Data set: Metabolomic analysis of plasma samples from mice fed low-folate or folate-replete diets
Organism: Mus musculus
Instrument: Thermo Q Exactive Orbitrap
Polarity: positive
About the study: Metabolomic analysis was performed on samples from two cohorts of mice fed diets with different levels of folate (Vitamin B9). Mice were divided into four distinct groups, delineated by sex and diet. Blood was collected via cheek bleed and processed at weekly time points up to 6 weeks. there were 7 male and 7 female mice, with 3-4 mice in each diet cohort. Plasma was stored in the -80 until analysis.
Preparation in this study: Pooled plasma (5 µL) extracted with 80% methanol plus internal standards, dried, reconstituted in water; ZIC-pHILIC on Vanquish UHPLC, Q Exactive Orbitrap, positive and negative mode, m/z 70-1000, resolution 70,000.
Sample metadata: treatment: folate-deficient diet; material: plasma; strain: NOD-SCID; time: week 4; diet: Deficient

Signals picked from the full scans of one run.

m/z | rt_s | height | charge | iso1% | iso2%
234.025 | 620 | 2.7e5 | - | - | -
803.584 | 620 | 2.5e5 | - | - | -
290.020 | 620 | 2.3e5 | - | - | -
873.134 | 620 | 2.3e5 | - | - | -
750.545 | 620 | 1.3e5 | - | - | -
146.027 | 621 | 8.7e5 | - | - | -
196.040 | 621 | 4.7e5 | - | - | -
104.103 | 621 | 4.7e5 | - | - | -
188.055 | 621 | 3.3e5 | - | - | -
854.217 | 621 | 3.3e5 | - | - | -
700.184 | 621 | 3.2e5 | - | - | -
182.085 | 621 | 2.4e5 | - | - | -
104.112 | 621 | 2.0e5 | - | - | -
142.050 | 621 | 1.7e5 | - | - | -
175.083 | 621 | 1.7e5 | - | - | -
290.269 | 621 | 1.5e5 | - | - | -
216.015 | 622 | 3.4e5 | - | - | -
683.375 | 622 | 3.3e5 | - | - | -
233.150 | 622 | 3.1e5 | - | - | -
227.064 | 622 | 2.6e5 | - | - | -
104.078 | 622 | 2.1e5 | - | - | -
150.034 | 622 | 1.9e5 | - | - | -
237.996 | 622 | 1.7e5 | - | - | -
327.127 | 624 | 4.0e5 | - | - | -
975.818 | 624 | 2.0e5 | - | - | -
157.097 | 624 | 1.7e5 | - | - | -
245.113 | 625 | 5.3e5 | - | - | -
854.091 | 625 | 3.6e5 | - | - | -
683.275 | 625 | 3.6e5 | - | - | -
123.040 | 625 | 3.4e5 | - | - | -
975.676 | 625 | 2.8e5 | - | - | -
750.380 | 625 | 2.6e5 | - | - | -
405.199 | 625 | 2.1e5 | - | - | -
176.067 | 626 | 6.0e5 | - | - | -
332.156 | 626 | 4.2e5 | - | - | -
777.981 | 626 | 3.7e5 | - | - | -
265.112 | 626 | 2.0e5 | - | - | -
759.415 | 627 | 5.2e5 | - | - | -
683.675 | 627 | 2.7e5 | - | - | -
803.232 | 627 | 2.2e5 | - | - | -
100.076 | 627 | 1.3e5 | - | - | -
125.090 | 627 | 1.3e5 | - | - | -
854.343 | 628 | 3.2e5 | - | - | -
853.494 | 628 | 3.2e5 | - | - | -
976.106 | 628 | 2.7e5 | - | - | -
853.620 | 628 | 2.2e5 | - | - | -
803.292 | 629 | 3.0e5 | - | - | -
262.151 | 631 | 4.1e5 | - | - | -
800.613 | 631 | 3.5e5 | - | - | -
212.012 | 631 | 1.6e5 | - | - | -
391.960 | 631 | 1.4e5 | - | - | -
252.049 | 631 | 1.3e5 | - | - | -
128.954 | 632 | 3.5e5 | - | - | -
803.170 | 632 | 3.2e5 | - | - | -
396.916 | 632 | 1.7e5 | - | - | -
759.304 | 633 | 5.4e5 | - | - | -
758.601 | 633 | 3.9e5 | - | - | -
255.065 | 633 | 1.8e5 | - | - | -
445.165 | 633 | 1.7e5 | - | - | -
759.081 | 634 | 5.2e5 | - | - | -
683.475 | 634 | 4.5e5 | - | - | -
314.123 | 634 | 2.6e5 | - | - | -
232.140 | 635 | 7.0e5 | - | - | -
759.193 | 635 | 5.5e5 | - | - | -
759.529 | 635 | 3.3e5 | - | - | -
284.122 | 637 | 9.0e5 | - | - | -
309.165 | 637 | 7.2e5 | - | - | -
800.660 | 638 | 5.7e5 | - | - | -
758.496 | 638 | 3.7e5 | - | - | -
720.305 | 638 | 2.7e5 | - | - | -
231.098 | 638 | 2.4e5 | - | - | -
291.155 | 638 | 2.3e5 | - | - | -
278.987 | 638 | 2.2e5 | - | - | -
249.045 | 639 | 3.2e5 | - | - | -
267.020 | 640 | 4.0e5 | - | - | -
759.638 | 640 | 3.5e5 | - | - | -
142.026 | 640 | 2.9e5 | - | - | -
295.150 | 641 | 4.7e5 | - | - | -
190.993 | 641 | 4.6e5 | - | - | -
298.137 | 643 | 4.4e5 | - | - | -
219.134 | 646 | 3.2e5 | - | - | -
262.103 | 647 | 8.3e5 | - | - | -
847.131 | 648 | 6.4e5 | - | - | -
755.553 | 650 | 6.3e5 | - | - | -
755.521 | 650 | 4.5e5 | - | - | -
847.527 | 650 | 3.0e5 | - | - | -
176.962 | 651 | 6.4e5 | - | - | -
358.876 | 651 | 3.8e5 | - | - | -
798.698 | 652 | 6.1e5 | - | - | -
755.662 | 653 | 7.3e5 | - | - | -
416.860 | 653 | 4.1e5 | - | - | -
752.607 | 653 | 3.6e5 | - | - | -
438.842 | 653 | 2.6e5 | - | - | -
336.894 | 654 | 5.5e5 | - | - | -
735.327 | 654 | 4.3e5 | - | - | -
755.605 | 655 | 9.0e5 | - | - | -
873.761 | 655 | 5.7e5 | - | - | -
732.436 | 655 | 4.6e5 | - | - | -
963.909 | 655 | 3.8e5 | - | - | -
755.718 | 657 | 6.7e5 | - | - | -
223.075 | 657 | 4.7e5 | - | - | -
256.928 | 658 | 4.0e5 | - | - | -
380.857 | 658 | 3.4e5 | - | - | -
753.246 | 658 | 3.3e5 | - | - | -
873.630 | 659 | 6.0e5 | - | - | -
735.828 | 660 | 7.4e5 | - | - | -
735.249 | 660 | 3.4e5 | - | - | -
752.316 | 660 | 3.3e5 | - | - | -
776.624 | 661 | 7.6e5 | - | - | -
775.512 | 661 | 4.5e5 | - | - | -
846.532 | 661 | 3.5e5 | - | - | -
931.682 | 662 | 8.1e5 | - | - | -
755.444 | 662 | 4.9e5 | - | - | -
755.687 | 664 | 8.4e5 | - | - | -
796.009 | 664 | 4.3e5 | - | - | -
699.036 | 664 | 3.7e5 | - | - | -
963.707 | 664 | 2.8e5 | - | - | -
142.948 | 665 | 4.3e5 | - | - | -
754.928 | 665 | 3.1e5 | - | - | -
187.126 | 665 | 2.3e5 | - | - | -
735.802 | 667 | 5.8e5 | - | - | -
776.678 | 667 | 5.7e5 | - | - | -
822.189 | 668 | 8.1e5 | - | - | -
798.724 | 668 | 7.5e5 | - | - | -
735.905 | 668 | 7.0e5 | - | - | -
774.813 | 668 | 3.6e5 | - | - | -
822.220 | 669 | 8.0e5 | - | - | -
755.606 | 671 | 7.4e5 | - | - | -
735.879 | 671 | 4.8e5 | - | - | -
755.579 | 672 | 7.1e5 | - | - | -
798.785 | 672 | 7.0e5 | - | - | -
847.133 | 672 | 6.4e5 | - | - | -
798.696 | 672 | 5.8e5 | - | - | -
735.748 | 672 | 5.6e5 | - | - | -
309.165 | 673 | 9.3e5 | - | - | -
716.860 | 673 | 8.7e5 | - | - | -
755.849 | 673 | 5.7e5 | - | - | -
295.150 | 673 | 5.6e5 | - | - | -
753.063 | 673 | 5.1e5 | - | - | -
797.328 | 673 | 4.3e5 | - | - | -
291.155 | 673 | 3.0e5 | - | - | -
847.193 | 674 | 8.4e5 | - | - | -
797.443 | 674 | 3.2e5 | - | - | -
798.270 | 675 | 4.2e5 | - | - | -
774.507 | 675 | 3.8e5 | - | - | -
776.509 | 678 | 7.6e5 | - | - | -
755.632 | 679 | 7.9e5 | - | - | -
798.809 | 679 | 7.9e5 | - | - | -
755.229 | 679 | 5.5e5 | - | - | -
205.118 | 679 | 4.1e5 | - | - | -
704.576 | 679 | 3.7e5 | - | - | -
496.339 | 679 | 3.2e5 | - | - | -
786.657 | 679 | 2.4e5 | - | - | -
175.144 | 680 | 8.4e5 | - | - | -
734.298 | 680 | 3.7e5 | - | - | -
234.145 | 680 | 3.5e5 | - | - | -
291.130 | 681 | 5.1e5 | - | - | -
776.567 | 681 | 4.8e5 | - | - | -
716.983 | 681 | 4.6e5 | - | - | -
776.651 | 681 | 4.1e5 | - | - | -
901.655 | 681 | 3.7e5 | - | - | -
798.697 | 682 | 8.0e5 | - | - | -
254.161 | 682 | 5.9e5 | - | - | -
755.145 | 682 | 4.8e5 | - | - | -
755.496 | 684 | 5.3e5 | - | - | -
735.776 | 684 | 4.0e5 | - | - | -
734.567 | 686 | 4.3e5 | - | - | -
822.219 | 686 | 3.9e5 | - | - | -
798.842 | 686 | 3.7e5 | - | - | -
796.699 | 686 | 3.6e5 | - | - | -
776.594 | 687 | 6.6e5 | - | - | -
873.606 | 687 | 5.5e5 | - | - | -
735.856 | 688 | 6.2e5 | - | - | -
847.042 | 688 | 5.9e5 | - | - | -
734.124 | 688 | 3.2e5 | - | - | -
901.623 | 688 | 2.5e5 | - | - | -
776.016 | 688 | 2.3e5 | - | - | -
221.149 | 691 | 4.9e5 | - | - | -
717.113 | 691 | 4.6e5 | - | - | -
776.708 | 691 | 3.6e5 | - | - | -
776.538 | 692 | 5.1e5 | - | - | -
717.015 | 692 | 3.7e5 | - | - | -
776.509 | 692 | 2.3e5 | - | - | -
735.748 | 693 | 6.0e5 | - | - | -
780.549 | 693 | 2.3e5 | - | - | -
449.077 | 694 | 9.0e5 | - | - | -
431.102 | 694 | 7.3e5 | - | - | -
822.277 | 694 | 3.6e5 | - | - | -
798.781 | 694 | 3.5e5 | - | - | -
524.371 | 694 | 3.3e5 | - | - | -
822.335 | 695 | 4.1e5 | - | - | -
434.105 | 695 | 2.8e5 | - | - | -
452.080 | 695 | 2.4e5 | - | - | -
873.730 | 695 | 2.2e5 | - | - | -
901.723 | 697 | 2.4e5 | - | - | -
797.468 | 697 | 2.0e5 | - | - | -
130.050 | 697 | 1.8e5 | - | - | -
277.103 | 698 | 5.8e5 | - | - | -
798.813 | 699 | 3.4e5 | - | - | -
392.055 | 700 | 1.8e5 | - | - | -
